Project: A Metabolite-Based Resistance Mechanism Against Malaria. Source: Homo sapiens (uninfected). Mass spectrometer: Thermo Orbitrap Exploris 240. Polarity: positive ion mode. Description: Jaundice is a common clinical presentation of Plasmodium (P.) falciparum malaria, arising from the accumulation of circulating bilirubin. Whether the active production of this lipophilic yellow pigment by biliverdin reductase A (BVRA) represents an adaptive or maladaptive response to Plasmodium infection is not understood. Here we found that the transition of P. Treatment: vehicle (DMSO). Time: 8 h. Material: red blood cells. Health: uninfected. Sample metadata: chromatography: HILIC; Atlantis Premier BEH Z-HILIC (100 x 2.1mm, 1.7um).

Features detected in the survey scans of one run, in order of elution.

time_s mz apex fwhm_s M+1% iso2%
999 800.526 1.3e5 6 - -
999 722.382 8.5e4 6 - -
999 797.999 8.4e4 6 - -
999 239.966 7.6e4 16 - -
1000 842.555 2.0e5 4 - -
1000 842.666 1.9e5 9 - -
1000 800.420 1.8e5 7 - -
1000 801.681 1.8e5 7 - -
1000 146.165 1.8e5 10 - -
1000 893.587 1.7e5 15 - -
1000 798.368 1.6e5 27 - -
1000 859.666 1.5e5 7 - -
1000 760.601 1.3e5 6 - -
1000 846.059 1.3e5 12 - -
1000 893.646 1.2e5 19 - -
1000 299.963 1.1e5 20 - -
1000 721.382 1.1e5 7 - -
1000 846.109 1.0e5 19 - -
1000 800.736 1.0e5 16 - -
1000 203.223 8.8e4 11 - -
1000 838.941 7.3e4 7 - -
1000 805.684 6.9e4 11 - -
1000 783.511 6.8e4 7 - -
1000 891.820 6.3e4 4 - -
1000 410.923 6.3e4 6 - -
1001 241.999 5.2e5 8 27 27
1001 223.989 4.6e5 8 24 27
1001 192.062 3.0e5 9 - -
1001 94.045 2.8e5 8 - -
1001 842.444 2.5e5 5 - -
1001 800.578 1.6e5 4 - -
1001 891.939 1.6e5 10 - -
1001 859.364 1.2e5 14 - -
1001 783.694 1.1e5 7 - -
1001 781.788 9.7e4 9 - -
1001 187.056 9.6e4 9 - -
1001 425.951 9.6e4 9 - -
1001 798.526 9.1e4 33 - -
1001 311.972 8.5e4 7 - -
1001 845.165 7.6e4 24 - -
1001 151.032 7.4e4 8 - -
1001 168.050 7.2e4 8 - -
1001 894.821 7.2e4 7 - -
1001 203.006 7.1e4 20 - -
1001 357.977 6.5e4 5 - -
1001 379.996 5.7e4 4 - -
1002 337.969 3.4e5 8 31 35
1002 423.954 2.1e5 8 - -
1002 146.030 1.9e5 10 - -
1002 892.057 1.9e5 12 - -
1002 123.040 1.9e5 8 - -
1002 309.974 1.8e5 8 - -
1002 844.832 1.8e5 7 - -
1002 893.528 1.5e5 14 - -
1002 892.116 1.4e5 20 - -
1002 798.315 1.3e5 16 - -
1002 759.652 1.2e5 37 74 -
1002 760.550 1.2e5 20 - -
1002 800.473 1.2e5 17 - -
1002 82.537 1.2e5 7 - -
1002 151.031 1.2e5 8 - -
1002 842.278 1.2e5 16 209 -
1002 861.663 1.2e5 13 - -
1002 73.532 1.1e5 7 - -
1002 424.955 1.0e5 9 - -
1002 151.039 9.2e4 8 - -
1002 269.010 8.3e4 5 - -
1002 851.383 7.5e4 5 - -
1002 310.975 7.2e4 7 - -
1002 537.935 6.7e4 5 - -
1002 272.941 6.2e4 20 - -
1002 405.956 5.2e4 10 - -
1002 723.573 5.2e4 16 - -
1003 842.499 2.3e5 10 - -
1003 170.046 2.1e5 9 - -
1003 859.566 1.9e5 15 - -
1003 798.263 1.7e5 10 - -
1003 781.606 1.4e5 13 - -
1003 378.996 1.3e5 8 - -
1003 355.979 1.2e5 8 - -
1003 804.104 9.8e4 9 - -
1003 798.051 8.5e4 10 - -
1003 496.908 8.4e4 5 - -
1003 451.949 7.6e4 7 - -
1003 861.862 7.6e4 11 - -
1003 283.026 7.0e4 7 - -
1003 895.879 6.9e4 12 - -
1004 781.515 1.7e5 10 - -
1004 760.699 1.6e5 7 - -
1004 891.998 1.5e5 14 - -
1004 798.157 1.4e5 14 - -
1004 842.722 1.3e5 12 - -
1004 800.683 1.3e5 15 - -
1004 844.053 1.1e5 6 87 -
1004 800.262 1.0e5 13 - -
1004 859.267 1.0e5 10 145 -
1004 846.273 9.6e4 6 - -
1004 842.776 9.5e4 32 - -
1004 845.221 9.1e4 22 - -
1004 151.039 8.3e4 9 - -
1004 845.440 7.3e4 12 - -
1004 797.787 6.7e4 17 - -
1005 891.176 1.6e5 4 - -
1005 891.881 1.4e5 18 - -
1005 781.697 1.2e5 11 - -
1005 291.976 1.2e5 17 - -
1005 844.998 1.1e5 9 - -
1005 846.331 1.1e5 7 - -
1005 859.465 9.4e4 20 121 -
1005 843.054 9.4e4 10 - -
1005 797.527 6.9e4 28 - -
1006 760.399 1.5e5 10 - -
1006 798.421 1.4e5 17 - -
1006 844.610 1.2e5 5 139 -
1006 859.866 1.0e5 16 - -
1006 758.400 1.0e5 22 - -
1006 781.424 9.1e4 11 - -
1006 800.631 9.0e4 8 - -
1006 799.789 8.3e4 7 - -
1006 801.575 7.6e4 9 - -
1006 761.547 6.7e4 6 - -
1006 781.333 6.3e4 11 - -
1006 797.684 5.1e4 9 - -
1007 892.175 1.8e5 13 - -
1007 798.104 1.2e5 11 - -
1007 842.888 1.2e5 14 - -
1007 893.470 1.1e5 36 - -
1007 800.314 1.0e5 15 - -
1007 832.483 8.0e4 11 - -
1007 126.055 6.2e4 50 - -
1008 892.234 1.5e5 8 - -
1008 723.192 1.0e5 18 - -
1008 798.315 1.0e5 4 - -
1008 721.287 9.2e4 13 - -
1008 800.156 8.8e4 17 - -
1008 800.526 8.4e4 8 - -
1008 842.111 7.9e4 16 - -
1008 760.301 7.9e4 10 - -
1008 802.313 6.8e4 6 - -
1008 104.070 5.7e4 68 - -
1008 889.822 5.2e4 15 - -
1009 714.976 1.4e5 7 - -
1009 723.479 9.6e4 6 - -
1009 840.442 8.6e4 9 - -
1009 805.575 7.6e4 9 - -
1009 801.472 6.6e4 9 - -
1010 800.367 1.8e5 6 - -
1010 842.387 1.7e5 5 - -
1010 756.649 6.2e4 7 - -
1010 840.277 5.2e4 5 - -
1011 843.889 2.3e5 6 - -
1011 894.350 8.1e4 36 - -
1011 863.166 5.1e4 6 - -
1012 846.162 1.2e5 16 - -
1012 892.351 9.1e4 23 - -
1012 759.701 9.0e4 7 - -
1012 894.468 9.0e4 6 - -
1012 842.331 7.7e4 10 - -
1012 759.050 7.2e4 9 - -
1012 840.499 5.2e4 7 - -
1012 114.055 4.4e4 18 - -
1012 846.718 7.3e4 7 - -
1012 797.841 7.1e4 11 - -
1012 721.478 6.0e4 9 - -
1013 757.049 9.2e4 7 - -
1014 891.060 2.1e5 7 - -
1014 842.944 1.0e5 15 - -
1014 894.586 8.4e4 11 - -
1014 846.330 6.9e4 12 - -
1014 758.551 6.6e4 12 - -
1014 802.260 6.6e4 18 - -
1014 892.940 6.1e4 20 - -
1014 891.295 4.7e4 8 - -
1015 796.948 2.8e5 30 - -
1015 802.366 1.0e5 6 - -
1015 842.222 9.6e4 28 - -
1015 847.164 6.4e4 8 - -
1015 801.631 5.6e4 8 - -
1016 797.106 4.1e5 11 - -
1016 757.201 2.0e5 12 - -
1016 723.288 1.2e5 16 - -
1016 799.892 9.3e4 8 - -
1016 840.611 8.2e4 12 - -
1016 840.221 5.2e4 8 - -
1017 841.445 4.2e5 38 - -
1017 842.833 1.4e5 25 - -
1017 893.996 8.9e4 28 - -
1017 840.387 8.5e4 12 - -
1017 891.584 6.5e4 7 - -
1018 799.475 2.8e5 11 - -
1018 779.882 1.6e5 19 - -
1018 843.945 1.6e5 30 - -
1018 843.222 1.2e5 9 - -
1018 799.998 1.1e5 20 - -
1018 800.314 9.1e4 6 - -
1018 757.602 7.3e4 11 - -
1018 847.939 7.2e4 7 - -
1018 845.663 4.7e4 7 - -
1018 162.967 4.3e4 47 - -
1019 757.251 1.9e5 27 - -
